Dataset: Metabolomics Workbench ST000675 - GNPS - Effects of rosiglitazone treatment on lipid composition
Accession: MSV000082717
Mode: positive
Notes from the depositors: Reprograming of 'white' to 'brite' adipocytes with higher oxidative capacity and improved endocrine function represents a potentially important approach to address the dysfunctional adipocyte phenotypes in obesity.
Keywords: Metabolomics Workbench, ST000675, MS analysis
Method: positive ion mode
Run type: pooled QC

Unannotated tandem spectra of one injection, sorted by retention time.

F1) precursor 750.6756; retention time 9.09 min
> (88.1138, 9999)
> (119.0885, 746)
> (303.2295, 893)
> (369.3541, 492)
> (453.3913, 1456)
> (454.4031, 1092)
> (575.5098, 2049)
> (709.4005, 910)
> (715.5795, 2742)
> (715.6031, 2286)
> (732.6236, 1850)
> (733.5427, 463)
> (748.2292, 467)

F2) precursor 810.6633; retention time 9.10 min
> (184.0711, 1919)
> (465.3939, 643)
> (489.3957, 895)
> (515.4034, 290)
> (523.4752, 877)
> (537.4288, 296)
> (537.4557, 917)
> (537.5040, 296)
> (551.4965, 300)
> (565.4822, 1013)
> (623.4992, 479)
> (793.6174, 720)
> (793.6890, 900)
> (810.6591, 9999)

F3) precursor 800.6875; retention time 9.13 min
> (88.0788, 102)
> (88.1140, 2033)
> (184.0708, 518)
> (369.3419, 419)
> (392.2848, 216)
> (599.4971, 668)
> (715.6016, 438)
> (765.5262, 604)
> (782.5560, 610)
> (782.7357, 153)
> (800.6795, 9999)

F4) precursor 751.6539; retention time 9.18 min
> (59.0635, 1763)
> (88.1155, 816)
> (365.1421, 1312)
> (365.1667, 875)
> (383.1477, 269)
> (751.6502, 9999)

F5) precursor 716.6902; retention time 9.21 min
> (59.0635, 2187)
> (369.3543, 101)
> (601.5123, 93)
> (639.6220, 66)
> (716.6898, 9999)

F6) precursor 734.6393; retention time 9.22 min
> (69.0477, 661)
> (147.1128, 199)
> (327.0695, 323)
> (369.3541, 4262)
> (461.3596, 251)
> (551.4769, 210)
> (551.5015, 2536)
> (609.2665, 367)
> (636.5505, 225)
> (671.5746, 342)
> (716.5735, 319)
> (716.6301, 239)
> (716.6654, 359)
> (734.6397, 9999)

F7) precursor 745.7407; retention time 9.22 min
> (88.0770, 433)
> (88.1137, 6503)
> (350.1843, 125)
> (687.5433, 131)
> (687.5729, 1135)
> (745.7341, 9999)

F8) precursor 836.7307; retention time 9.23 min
> (491.3946, 264)
> (515.4100, 414)
> (521.4532, 512)
> (523.4651, 690)
> (537.4509, 1546)
> (549.4924, 1467)
> (551.5032, 405)
> (563.4608, 2512)
> (565.4827, 702)
> (577.5234, 515)
> (591.4880, 777)
> (597.4914, 308)
> (819.7149, 562)
> (836.7277, 9999)

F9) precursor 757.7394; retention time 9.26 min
> (100.1132, 1973)
> (184.0719, 389)
> (282.2770, 214)
> (337.2442, 1679)
> (338.2457, 1734)
> (370.3587, 227)
> (398.2922, 432)
> (475.3770, 167)
> (669.5343, 148)
> (696.5761, 168)
> (696.6027, 252)
> (697.5807, 4007)
> (698.5690, 152)
> (757.7449, 9999)

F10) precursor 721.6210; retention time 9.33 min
> (59.0622, 1084)
> (184.0730, 102)
> (383.3663, 664)
> (451.2278, 2321)
> (580.5316, 726)
> (686.5911, 197)
> (686.6262, 395)
> (721.6268, 9999)

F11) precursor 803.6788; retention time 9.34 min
> (59.0637, 4508)
> (88.1117, 1064)
> (266.2849, 822)
> (375.1339, 975)
> (413.2724, 9999)
> (547.3578, 2946)
> (597.5134, 923)
> (743.4158, 1030)
> (743.4432, 1349)
> (743.4666, 2402)
> (743.5467, 1030)
> (743.6196, 1030)
> (761.6106, 695)
> (785.7327, 1059)

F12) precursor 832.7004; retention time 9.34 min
> (88.1140, 1762)
> (341.0263, 482)
> (355.0674, 524)
> (521.4563, 9999)
> (523.4651, 682)
> (549.4943, 2246)
> (559.4403, 449)
> (573.4865, 840)
> (575.5015, 3400)
> (601.5208, 1589)
> (603.5296, 1145)
> (815.6478, 441)
> (815.6705, 993)
> (815.6971, 712)

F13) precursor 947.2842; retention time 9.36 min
> (59.0629, 450)
> (603.5455, 91)
> (664.4927, 96)
> (947.2866, 9999)

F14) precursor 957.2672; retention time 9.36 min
> (59.0656, 621)
> (429.3674, 1435)
> (879.7318, 513)
> (957.2657, 9999)

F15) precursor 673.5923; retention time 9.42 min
> (135.1198, 166)
> (151.1507, 1186)
> (161.1293, 862)
> (165.1586, 275)
> (203.1759, 458)
> (215.1740, 210)
> (229.1907, 324)
> (243.2082, 334)
> (259.2380, 460)
> (273.2585, 354)
> (305.2594, 1622)
> (367.3373, 1350)
> (369.3484, 7738)
> (673.5951, 9999)

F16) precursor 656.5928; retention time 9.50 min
> (149.1441, 333)
> (175.1578, 676)
> (243.2087, 319)
> (252.9797, 867)
> (271.2340, 561)
> (281.0144, 1199)
> (309.0452, 2917)
> (325.0349, 369)
> (369.3499, 9999)
> (579.3499, 656)
> (591.3758, 3964)
> (621.4097, 1675)
> (639.5912, 1896)
> (656.5918, 1035)

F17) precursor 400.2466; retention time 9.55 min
> (74.0963, 1255)
> (74.1045, 209)
> (88.1145, 9999)
> (400.2484, 2429)

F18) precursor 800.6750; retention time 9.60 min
> (85.1025, 63)
> (161.1354, 300)
> (184.0695, 93)
> (501.3924, 1228)
> (501.4301, 153)
> (527.4069, 2119)
> (577.5186, 6274)
> (782.6658, 191)
> (796.6542, 72)
> (796.6741, 96)
> (800.6697, 9999)

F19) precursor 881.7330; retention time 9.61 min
> (59.0626, 585)
> (285.2150, 61)
> (575.5336, 173)
> (576.5118, 694)
> (579.5325, 782)
> (597.5283, 177)
> (796.5904, 204)
> (796.6497, 3635)
> (821.6028, 518)
> (821.6508, 414)
> (821.6837, 569)
> (823.6509, 311)
> (864.7585, 319)
> (881.7238, 9999)

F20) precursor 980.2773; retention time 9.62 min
> (147.0662, 92)
> (207.0310, 95)
> (221.0819, 388)
> (281.0486, 853)
> (295.0985, 125)
> (341.0157, 379)
> (355.0684, 788)
> (369.1201, 101)
> (415.0391, 231)
> (429.0864, 1140)
> (503.1020, 1078)
> (963.2502, 116)
> (977.1428, 77)
> (980.2743, 9999)

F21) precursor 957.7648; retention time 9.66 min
> (59.0645, 1605)
> (88.1128, 2550)
> (89.1229, 923)
> (519.4542, 495)
> (821.6827, 1246)
> (847.6490, 1265)
> (872.6467, 963)
> (872.6747, 6762)
> (897.6614, 9999)
> (898.6710, 977)
> (899.7100, 1304)
> (922.7545, 2970)

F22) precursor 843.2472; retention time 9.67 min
> (543.4363, 1194)
> (545.4554, 9999)
> (546.4630, 511)
> (547.4694, 4985)
> (548.4811, 517)
> (571.4689, 2969)
> (572.4750, 384)
> (573.4871, 828)
> (597.4859, 2068)
> (599.5032, 4712)
> (600.5129, 481)
> (807.6807, 582)
> (825.6944, 4058)
> (826.6923, 479)

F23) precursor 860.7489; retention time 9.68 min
> (88.1134, 735)
> (313.2731, 459)
> (339.2838, 248)
> (523.4689, 237)
> (549.4859, 9999)
> (551.5004, 4293)
> (575.5012, 950)
> (577.5166, 1954)
> (587.4515, 282)
> (587.4754, 411)
> (601.5204, 307)
> (603.5350, 217)
> (825.7161, 199)
> (843.7052, 2124)

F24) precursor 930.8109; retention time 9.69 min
> (597.4853, 1157)
> (617.5518, 735)
> (635.4800, 597)
> (635.5084, 597)
> (772.6531, 658)
> (793.5499, 667)
> (833.5322, 1111)
> (845.6466, 2495)
> (848.6819, 9999)
> (879.6327, 702)
> (895.6704, 709)
> (895.7570, 531)
> (913.7526, 537)
> (913.7866, 537)

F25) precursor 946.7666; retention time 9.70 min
> (491.3769, 954)
> (493.3827, 612)
> (503.4120, 324)
> (600.5015, 530)
> (601.5143, 619)
> (601.5313, 366)
> (629.5540, 543)
> (761.6538, 533)
> (783.6423, 404)
> (801.6721, 306)
> (801.7134, 409)
> (911.7748, 654)
> (911.8253, 599)
> (946.7642, 9999)

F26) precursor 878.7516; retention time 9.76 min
> (267.0013, 2934)
> (281.0530, 4927)
> (341.0195, 3635)
> (355.0714, 9999)
> (356.0714, 2022)
> (371.0968, 6425)
> (429.0888, 2916)
> (445.1225, 3314)
> (523.4746, 1961)
> (575.5089, 2056)
> (623.5032, 1605)
> (772.6255, 2779)
> (861.6898, 3354)
> (861.7808, 1887)

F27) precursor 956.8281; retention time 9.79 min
> (88.1138, 1116)
> (619.5543, 1325)
> (623.5119, 782)
> (635.5020, 2472)
> (637.5278, 790)
> (647.4875, 796)
> (657.5535, 1124)
> (686.5038, 656)
> (771.6690, 696)
> (798.6561, 2241)
> (874.6902, 9999)
> (874.7365, 741)
> (898.7104, 939)
> (956.8304, 9329)

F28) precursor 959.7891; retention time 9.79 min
> (59.0639, 540)
> (597.4883, 150)
> (599.4940, 77)
> (771.6332, 190)
> (797.6626, 64)
> (798.6755, 74)
> (874.7009, 1766)
> (899.6820, 200)
> (899.7141, 615)
> (901.7159, 471)
> (901.7559, 63)
> (915.6928, 143)
> (924.7806, 80)
> (959.7844, 9999)

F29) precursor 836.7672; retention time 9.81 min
> (88.1136, 1932)
> (239.2418, 97)
> (313.2761, 106)
> (523.4730, 532)
> (549.4922, 619)
> (551.5015, 1194)
> (563.4668, 151)
> (575.4993, 154)
> (577.5161, 1620)
> (579.5264, 73)
> (605.5511, 355)
> (819.7012, 293)
> (834.0684, 73)
> (836.7590, 9999)

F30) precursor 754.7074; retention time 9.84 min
> (109.1025, 145)
> (123.1175, 133)
> (211.2048, 143)
> (225.2178, 157)
> (313.2751, 123)
> (453.3913, 669)
> (467.4067, 2376)
> (481.4245, 9999)
> (495.4395, 8505)
> (509.4533, 7976)
> (523.4735, 1705)
> (537.4872, 6392)
> (551.5003, 1124)
> (565.5186, 1195)

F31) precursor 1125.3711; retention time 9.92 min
> (88.1132, 9999)
> (89.1171, 655)

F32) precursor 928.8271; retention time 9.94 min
> (74.0997, 156)
> (100.1135, 105)
> (102.1291, 2378)
> (593.2650, 83)
> (603.5286, 105)
> (647.4814, 87)
> (817.5069, 78)
> (831.5378, 247)
> (849.5438, 100)
> (893.6042, 92)
> (893.6530, 128)
> (910.8373, 83)
> (911.7227, 208)
> (928.8240, 9999)

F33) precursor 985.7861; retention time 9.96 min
> (88.1128, 2812)
> (132.1435, 667)
> (325.2156, 1394)
> (898.6428, 1158)
> (900.7003, 7104)
> (903.7568, 1162)
> (917.6675, 1171)
> (925.6777, 9999)
> (925.7176, 931)
> (925.7402, 980)
> (926.6509, 588)
> (927.7209, 2648)
> (927.7618, 1472)
> (985.7957, 5359)

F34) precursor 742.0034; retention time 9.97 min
> (576.8427, 426)
> (577.8509, 4345)
> (659.8995, 85)
> (659.9289, 1332)
> (659.9541, 296)
> (742.0100, 9999)

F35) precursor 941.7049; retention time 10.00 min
> (88.1138, 9570)
> (89.1170, 1060)
> (599.4958, 488)
> (630.5515, 899)
> (661.4219, 386)
> (875.7236, 349)
> (924.7701, 299)
> (941.6924, 9999)

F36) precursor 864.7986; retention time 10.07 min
> (88.1143, 2312)
> (549.4866, 194)
> (551.5067, 845)
> (577.5189, 1056)
> (579.5477, 146)
> (584.4723, 172)
> (586.5008, 58)
> (591.4982, 114)
> (605.5626, 196)
> (621.4751, 64)
> (847.7154, 234)
> (861.9582, 106)
> (864.7904, 9999)

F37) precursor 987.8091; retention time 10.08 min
> (59.0665, 785)
> (547.4721, 250)
> (548.4730, 250)
> (549.4833, 334)
> (825.6908, 307)
> (902.6996, 428)
> (902.7181, 321)
> (902.7469, 1069)
> (927.6878, 5292)
> (928.7114, 759)
> (929.7237, 108)
> (987.8155, 9999)

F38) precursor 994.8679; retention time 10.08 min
> (88.1135, 1804)
> (89.1142, 338)
> (116.1466, 1544)
> (429.3781, 1226)
> (445.3560, 962)
> (445.3828, 413)
> (621.4836, 325)
> (673.5436, 845)
> (675.5558, 593)
> (697.5220, 516)
> (851.7075, 348)
> (851.7308, 475)
> (863.6746, 383)
> (994.8574, 9999)

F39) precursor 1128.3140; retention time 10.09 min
> (207.0324, 89)
> (221.0846, 330)
> (267.0000, 61)
> (281.0506, 430)
> (295.1012, 152)
> (341.0184, 284)
> (355.0688, 1030)
> (369.1213, 110)
> (415.0341, 125)
> (429.0878, 1182)
> (503.1074, 396)
> (577.1342, 119)
> (1111.2833, 256)
> (1128.3105, 9999)

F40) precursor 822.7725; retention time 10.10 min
> (521.4534, 1774)
> (522.4587, 3869)
> (523.4661, 6126)
> (524.4755, 7722)
> (525.4780, 7241)
> (547.4714, 2352)
> (548.4747, 7210)
> (549.4795, 9999)
> (550.4903, 2537)
> (551.4932, 2581)
> (575.5025, 1771)
> (576.5067, 6398)
> (577.5106, 8431)
> (605.5410, 1737)

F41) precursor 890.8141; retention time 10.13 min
> (88.1141, 2110)
> (575.4899, 56)
> (575.5065, 189)
> (577.5190, 1532)
> (579.5330, 1235)
> (591.4987, 93)
> (603.5352, 367)
> (605.5469, 139)
> (617.5143, 101)
> (830.7467, 53)
> (873.7490, 395)
> (890.8104, 9999)

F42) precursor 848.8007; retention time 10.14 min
> (547.4710, 1570)
> (548.4751, 4518)
> (549.4828, 7455)
> (550.4911, 8746)
> (551.4952, 9686)
> (552.5080, 1601)
> (573.4883, 2108)
> (574.4917, 7471)
> (575.4963, 9999)
> (576.5073, 5878)
> (577.5107, 6905)
> (602.5218, 3810)
> (603.5267, 5282)
> (831.7347, 3348)

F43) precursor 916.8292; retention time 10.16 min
> (88.1139, 1821)
> (577.5222, 62)
> (601.5162, 118)
> (603.5339, 617)
> (605.5468, 1794)
> (899.7706, 211)
> (916.8237, 9999)

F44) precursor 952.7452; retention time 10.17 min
> (74.0977, 363)
> (445.1178, 410)
> (605.5637, 598)
> (621.3024, 1816)
> (651.5437, 372)
> (654.5383, 373)
> (845.5462, 1601)
> (875.5907, 575)
> (905.6614, 439)
> (935.7327, 991)
> (935.7757, 446)
> (935.7994, 1487)
> (935.8882, 743)
> (952.7558, 9999)

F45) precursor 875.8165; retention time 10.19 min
> (574.4880, 1693)
> (575.4962, 4616)
> (576.5038, 8454)
> (577.5092, 8843)
> (578.5133, 9999)
> (579.5246, 2333)
> (580.5299, 1572)
> (600.5064, 4261)
> (601.5093, 8228)
> (602.5126, 8165)
> (603.5246, 1458)
> (604.5273, 1409)
> (840.7419, 955)
> (858.7505, 8023)

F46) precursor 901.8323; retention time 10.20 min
> (263.2361, 205)
> (264.2406, 213)
> (599.4996, 872)
> (600.5051, 3681)
> (601.5094, 7883)
> (602.5159, 9999)
> (603.5242, 9611)
> (604.5278, 8015)
> (605.5392, 1013)
> (606.5404, 788)
> (866.7567, 649)
> (883.7614, 358)
> (884.7667, 6935)
> (898.9087, 234)

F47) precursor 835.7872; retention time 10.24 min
> (535.4735, 2259)
> (536.4755, 3744)
> (537.4868, 5380)
> (538.4905, 9381)
> (550.4908, 2027)
> (561.4865, 4816)
> (562.4908, 9999)
> (563.5034, 1372)
> (564.5050, 3197)
> (575.5035, 3536)
> (576.5062, 8675)
> (577.5183, 1536)
> (578.5219, 3318)
> (590.5236, 2099)

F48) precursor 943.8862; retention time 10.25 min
> (88.1137, 9999)
> (89.1163, 1061)
> (627.5265, 444)
> (877.7357, 485)
> (903.7280, 747)

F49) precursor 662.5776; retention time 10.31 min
> (109.1027, 141)
> (147.1138, 573)
> (149.1302, 165)
> (161.1297, 343)
> (203.1782, 225)
> (215.1771, 149)
> (233.2321, 275)
> (257.2346, 108)
> (259.2416, 308)
> (287.2783, 363)
> (365.3193, 1082)
> (367.3397, 1736)
> (369.3513, 9999)
> (645.5535, 229)

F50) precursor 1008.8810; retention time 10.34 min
> (60.0868, 61)
> (100.1103, 132)
> (102.1289, 2196)
> (151.0894, 97)
> (602.5300, 291)
> (1008.8926, 9999)

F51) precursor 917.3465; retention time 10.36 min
> (611.8783, 1155)
> (612.8834, 9999)
> (613.8906, 6547)
> (614.8936, 649)
> (917.3414, 9994)

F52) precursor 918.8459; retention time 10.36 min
> (88.1140, 181)
> (612.8834, 926)
> (613.8898, 9999)
> (614.8943, 1363)
> (918.8440, 806)

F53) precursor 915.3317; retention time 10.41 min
> (609.8669, 410)
> (610.8717, 4209)
> (611.8791, 4445)
> (612.8848, 2710)
> (613.8903, 1022)
> (614.8923, 167)
> (896.8671, 119)
> (915.3318, 9999)

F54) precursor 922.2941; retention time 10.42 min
> (612.8821, 102)
> (613.9001, 125)
> (614.8895, 163)
> (615.9033, 349)
> (616.9018, 501)
> (617.9012, 160)
> (617.9217, 106)
> (633.8676, 115)
> (922.3011, 9999)

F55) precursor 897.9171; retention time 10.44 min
> (537.5036, 1764)
> (551.5130, 1588)
> (575.5038, 3040)
> (576.4963, 5071)
> (577.5259, 3656)
> (598.4788, 6409)
> (599.5209, 1655)
> (600.5066, 9999)
> (600.6152, 3936)
> (602.5148, 4149)
> (810.6081, 2887)
> (862.7330, 1986)
> (880.7339, 4514)
> (880.7585, 3009)

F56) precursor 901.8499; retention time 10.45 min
> (577.5184, 946)
> (578.5206, 1618)
> (599.5014, 1920)
> (600.5051, 3748)
> (601.5170, 6226)
> (602.5200, 9999)
> (603.5328, 4933)
> (604.5359, 8328)
> (605.5489, 617)
> (606.5517, 1262)
> (627.5327, 951)
> (628.5370, 2140)
> (866.7667, 719)
> (884.7745, 5102)

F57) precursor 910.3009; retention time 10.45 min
> (102.1287, 616)
> (431.0866, 541)
> (605.8271, 1559)
> (605.8533, 2440)
> (606.8474, 4060)
> (607.8519, 2088)
> (607.8853, 643)
> (608.8456, 1688)
> (609.8613, 2012)
> (610.8817, 2174)
> (612.8982, 1775)
> (627.5341, 490)
> (905.7635, 5478)
> (910.2927, 9999)

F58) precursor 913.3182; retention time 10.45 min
> (264.2686, 695)
> (591.5297, 2903)
> (607.8602, 429)
> (608.8569, 2456)
> (609.8676, 3191)
> (610.8727, 2253)
> (611.8795, 1733)
> (612.8831, 991)
> (613.5204, 817)
> (614.6191, 782)
> (625.5253, 627)
> (894.8611, 5009)
> (895.7774, 420)
> (913.3217, 9999)

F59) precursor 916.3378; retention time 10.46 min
> (601.5042, 92)
> (602.5242, 138)
> (610.8685, 509)
> (611.8782, 4560)
> (612.8867, 4018)
> (613.8909, 1632)
> (614.8902, 91)
> (614.9172, 67)
> (615.5369, 188)
> (616.5431, 153)
> (617.5543, 106)
> (618.5609, 312)
> (898.8029, 175)
> (916.3378, 9999)

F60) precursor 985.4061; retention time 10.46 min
> (88.1103, 2093)
> (102.1295, 9999)
> (430.0974, 1177)
> (985.3978, 6830)

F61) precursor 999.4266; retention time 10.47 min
> (88.1137, 9999)
> (89.1190, 5087)
> (102.1306, 3241)
> (116.1449, 6364)
> (355.0608, 3627)
> (371.1058, 4449)
> (372.1084, 1485)
> (999.4243, 5679)

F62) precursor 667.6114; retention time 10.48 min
> (135.1140, 282)
> (147.1184, 238)
> (148.1202, 274)
> (149.1296, 271)
> (161.1354, 400)
> (162.1353, 317)
> (175.1493, 270)
> (190.1728, 257)
> (368.3448, 276)
> (369.3507, 2402)
> (370.3559, 8637)
> (371.3590, 9999)
> (372.3649, 4460)
> (667.6080, 5908)

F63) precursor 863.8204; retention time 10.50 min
> (562.4932, 1299)
> (563.5026, 5793)
> (564.5037, 9903)
> (565.5157, 3297)
> (566.5228, 5114)
> (575.5045, 2505)
> (576.5082, 5239)
> (577.5162, 2184)
> (578.5208, 4948)
> (589.5172, 4630)
> (590.5217, 9999)
> (592.5348, 1518)
> (603.5320, 1531)
> (604.5361, 3421)

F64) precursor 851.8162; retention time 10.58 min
> (239.2377, 130)
> (549.4871, 367)
> (550.4896, 648)
> (551.5025, 3096)
> (552.5057, 5767)
> (577.5183, 4879)
> (578.5220, 9999)
> (579.5328, 172)
> (580.5366, 388)
> (605.5500, 149)
> (606.5524, 325)
> (834.7635, 168)

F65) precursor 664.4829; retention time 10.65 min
> (102.1257, 314)
> (147.1198, 1130)
> (369.3326, 1791)
> (369.3561, 9999)
> (608.3910, 3830)
> (629.5162, 2338)
> (629.5455, 2338)
> (647.4364, 4740)
> (664.4735, 4805)

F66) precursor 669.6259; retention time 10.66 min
> (135.1175, 198)
> (147.1174, 268)
> (148.1205, 284)
> (149.1303, 191)
> (161.1319, 209)
> (162.1363, 266)
> (176.1526, 167)
> (244.2155, 215)
> (259.2360, 180)
> (369.3514, 2541)
> (370.3558, 8271)
> (371.3588, 9999)
> (372.3622, 4614)
> (669.6277, 6161)

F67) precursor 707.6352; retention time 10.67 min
> (59.0643, 3652)
> (384.3657, 139)
> (592.4327, 518)
> (672.4365, 368)
> (707.6422, 9999)

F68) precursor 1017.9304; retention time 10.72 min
> (102.1323, 115)
> (161.1295, 127)
> (369.3530, 4099)
> (579.5107, 131)
> (579.5398, 371)
> (591.5458, 139)
> (858.7598, 134)
> (883.7795, 221)
> (883.7938, 178)
> (957.6776, 177)
> (957.7029, 574)
> (957.7332, 345)
> (959.7819, 177)
> (1017.9368, 9999)

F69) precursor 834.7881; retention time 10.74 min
> (345.2117, 415)
> (535.5055, 1493)
> (537.5208, 7812)
> (549.4821, 246)
> (561.5192, 9999)
> (563.5366, 1982)
> (575.5031, 2384)
> (577.5192, 542)
> (589.5510, 1030)
> (591.5692, 217)
> (774.5710, 994)
> (774.5982, 249)
> (817.7614, 1373)
> (834.7848, 9701)

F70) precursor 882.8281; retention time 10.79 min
> (552.5074, 667)
> (553.5049, 517)
> (577.5183, 347)
> (578.5264, 348)
> (579.5304, 1102)
> (580.5268, 1440)
> (581.5342, 1576)
> (582.5446, 1090)
> (583.5473, 626)
> (605.5485, 470)
> (607.5565, 1024)
> (608.5616, 1891)
> (609.5642, 1503)
> (882.8270, 9999)

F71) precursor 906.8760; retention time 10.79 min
> (576.5054, 273)
> (577.5169, 2012)
> (578.5219, 492)
> (579.5246, 514)
> (603.5334, 2072)
> (604.5376, 6583)
> (605.5428, 9248)
> (606.5528, 8660)
> (607.5563, 9999)
> (608.5697, 1021)
> (609.5707, 1183)
> (632.5663, 695)
> (633.5776, 2179)
> (889.8126, 735)

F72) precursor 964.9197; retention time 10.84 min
> (88.1126, 255)
> (102.1309, 150)
> (103.1307, 113)
> (116.1073, 160)
> (116.1435, 9960)
> (579.5463, 357)
> (580.5491, 447)
> (641.5554, 282)
> (665.5682, 478)
> (667.5947, 192)
> (667.6366, 767)
> (929.7870, 754)
> (964.9115, 9999)

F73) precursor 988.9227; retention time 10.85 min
> (60.0857, 163)
> (88.1141, 451)
> (102.1287, 2631)
> (603.5276, 129)
> (643.5858, 266)
> (643.6091, 133)
> (667.6019, 542)
> (971.7416, 1470)
> (988.9369, 9999)

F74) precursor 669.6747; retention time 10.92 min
> (135.1174, 188)
> (147.1169, 261)
> (161.1328, 288)
> (175.1479, 159)
> (203.1797, 114)
> (215.1798, 120)
> (233.2262, 135)
> (243.2107, 192)
> (244.2146, 125)
> (259.2421, 124)
> (287.2731, 118)
> (288.2770, 116)
> (369.3517, 6957)
> (370.3555, 9999)

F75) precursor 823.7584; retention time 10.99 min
> (522.4495, 204)
> (523.4667, 1168)
> (524.4759, 1706)
> (549.4888, 839)
> (550.4862, 2500)
> (551.5049, 210)
> (552.4954, 254)
> (552.5120, 219)
> (577.5190, 788)
> (578.5119, 314)
> (578.5295, 601)
> (763.5704, 484)
> (763.6011, 649)
> (823.7531, 9999)

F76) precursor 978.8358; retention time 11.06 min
> (88.1101, 1665)
> (102.1289, 9999)
> (605.5759, 689)
> (681.5859, 731)
> (943.7819, 4303)

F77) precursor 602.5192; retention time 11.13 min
> (88.1143, 6249)
> (102.1289, 93)
> (525.2263, 317)
> (537.2346, 428)
> (555.2679, 543)
> (602.5146, 9999)

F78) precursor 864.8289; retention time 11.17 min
> (369.3505, 140)
> (549.4908, 114)
> (563.5381, 1964)
> (565.5549, 7953)
> (577.5193, 1758)
> (579.5384, 503)
> (591.5723, 9999)
> (593.5877, 605)
> (605.5463, 362)
> (619.6088, 366)
> (647.6393, 233)
> (847.8066, 1233)
> (864.8336, 8466)

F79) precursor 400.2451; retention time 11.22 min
> (74.1004, 827)
> (88.1137, 9999)
> (271.1468, 250)

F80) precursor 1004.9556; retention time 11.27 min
> (88.1146, 1061)
> (100.1137, 78)
> (659.6000, 353)
> (944.8248, 145)
> (991.8641, 1025)
> (1004.9446, 9999)

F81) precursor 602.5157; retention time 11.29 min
> (88.1138, 4938)
> (111.0819, 54)
> (525.2089, 1031)
> (537.2473, 104)
> (585.2847, 62)
> (602.5199, 9999)

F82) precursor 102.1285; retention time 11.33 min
> (57.0743, 94)
> (58.0691, 2593)
> (60.0485, 3259)
> (60.0844, 1579)
> (72.0837, 449)
> (74.0992, 1816)
> (102.1289, 9999)

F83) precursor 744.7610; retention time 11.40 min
> (97.1031, 330)
> (184.0694, 375)
> (279.2338, 406)
> (347.3801, 344)
> (447.4911, 3706)
> (464.5245, 795)
> (543.5862, 489)
> (603.5304, 1030)
> (615.6271, 395)
> (629.5361, 631)
> (726.5457, 362)
> (727.5276, 407)
> (727.7305, 6220)
> (744.7612, 9999)

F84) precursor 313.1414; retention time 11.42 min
> (91.0562, 8510)
> (105.0296, 651)
> (121.0312, 829)
> (149.0245, 9999)
> (187.0360, 579)
> (205.0828, 2090)
> (226.9881, 567)
> (239.0775, 582)
> (252.9071, 449)
> (252.9575, 749)
> (269.0311, 695)
> (269.0473, 463)
> (271.9422, 310)
> (313.1426, 3664)

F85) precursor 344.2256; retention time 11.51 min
> (77.0411, 239)
> (98.9858, 1885)
> (133.0843, 237)
> (152.0617, 327)
> (153.0713, 333)
> (174.9925, 1185)
> (215.0258, 1267)
> (233.0322, 265)
> (251.0009, 1671)
> (251.0522, 275)
> (326.0371, 230)
> (327.0097, 3073)
> (327.0778, 9999)
> (327.1955, 346)

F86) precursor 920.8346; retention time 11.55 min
> (257.2343, 167)
> (367.3382, 272)
> (369.3528, 597)
> (459.4254, 192)
> (461.4374, 176)
> (473.4378, 179)
> (535.4685, 196)
> (575.4957, 167)
> (599.5125, 219)
> (621.5597, 341)
> (623.5732, 9999)
> (647.5736, 1783)
> (649.5862, 203)
> (920.8407, 8446)

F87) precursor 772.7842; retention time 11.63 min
> (97.1027, 270)
> (125.1339, 220)
> (279.2344, 378)
> (298.2742, 221)
> (475.5244, 3596)
> (492.5511, 484)
> (517.4982, 472)
> (531.5297, 276)
> (545.5350, 249)
> (571.6181, 337)
> (643.6349, 472)
> (671.5758, 221)
> (755.7600, 6694)
> (772.7881, 9999)

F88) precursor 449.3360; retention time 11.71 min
> (59.0635, 3601)
> (88.1151, 171)
> (127.0868, 69)
> (328.9782, 331)
> (389.2190, 240)
> (431.0993, 379)
> (449.3413, 9999)

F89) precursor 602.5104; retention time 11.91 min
> (88.1135, 5595)
> (212.1127, 227)
> (212.1374, 91)
> (212.1620, 182)
> (272.9402, 206)
> (284.9726, 606)
> (525.2101, 644)
> (555.2496, 221)
> (555.2688, 368)
> (555.2928, 74)
> (584.3387, 226)
> (585.3063, 377)
> (585.4156, 302)
> (602.5171, 9999)

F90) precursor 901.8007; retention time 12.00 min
> (600.5017, 104)
> (600.5157, 69)
> (601.5176, 1527)
> (602.5236, 2350)
> (603.5306, 649)
> (604.5368, 1415)
> (884.7781, 561)
> (901.7993, 9999)

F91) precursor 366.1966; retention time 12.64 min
> (88.1143, 3613)
> (201.0501, 960)
> (263.0171, 693)
> (279.0927, 9999)
> (296.9135, 614)
> (296.9247, 368)
> (314.9239, 126)
> (331.9544, 909)
> (348.9849, 399)
> (366.2006, 2863)
